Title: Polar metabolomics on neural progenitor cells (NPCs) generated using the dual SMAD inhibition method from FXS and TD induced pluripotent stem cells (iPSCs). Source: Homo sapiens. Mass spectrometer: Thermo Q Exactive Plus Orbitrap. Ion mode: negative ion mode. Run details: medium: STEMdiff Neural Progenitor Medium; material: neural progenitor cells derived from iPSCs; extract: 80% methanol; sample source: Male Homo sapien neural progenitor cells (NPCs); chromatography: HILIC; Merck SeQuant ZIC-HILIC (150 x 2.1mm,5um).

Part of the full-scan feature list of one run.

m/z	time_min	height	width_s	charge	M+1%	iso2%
141.066	6.19	3.0e5	54	-	-	-
167.056	6.19	3.0e5	75	-	-	-
93.044	6.19	2.9e5	75	-	-	-
119.035	6.19	2.6e5	33	-	-	-
151.069	6.19	2.5e5	54	-	-	-
129.029	6.19	2.4e5	33	-	-	-
164.057	6.19	2.4e5	6	-	-	-
156.040	6.19	2.4e5	7	-	-	-
85.039	6.19	2.3e5	54	-	-	-
132.029	6.19	2.2e5	7	-	-	-
151.025	6.19	2.1e5	16	-	-	-
153.066	6.19	2.1e5	48	-	-	-
192.088	6.19	2.0e5	26	-	-	-
163.050	6.19	1.9e5	6	-	-	-
194.056	6.19	1.9e5	17	-	-	-
188.082	6.19	1.9e5	9	-	-	-
157.024	6.19	1.9e5	14	-	-	-
181.051	6.19	1.8e5	17	-	-	-
188.046	6.19	1.8e5	6	-	-	-
108.027	6.19	1.8e5	7	-	-	-
207.052	6.19	1.8e5	6	-	-	-
214.109	6.19	1.8e5	6	-	-	-
131.043	6.19	1.7e5	48	-	-	-
204.052	6.19	1.7e5	16	-	-	-
190.081	6.19	1.7e5	6	-	-	-
123.038	6.19	1.6e5	23	-	-	-
189.089	6.19	1.6e5	14	-	-	-
101.034	6.19	1.5e5	11	-	-	-
181.072	6.19	1.5e5	26	-	-	-
139.069	6.19	1.4e5	6	-	-	-
195.088	6.19	1.4e5	7	-	-	-
93.027	6.19	1.3e5	9	-	-	-
235.083	6.19	1.3e5	4	-	-	-
102.055	6.22	2.3e5	114	-	-	-
192.033	6.24	2.3e5	23	-	-	-
127.075	6.24	1.4e5	20	-	-	-
122.966	6.31	1.9e5	33	-	-	-
228.932	6.31	1.5e5	27	-	-	-
199.081	6.31	1.3e5	20	-	-	-
298.914	6.32	1.7e5	34	-	-	-
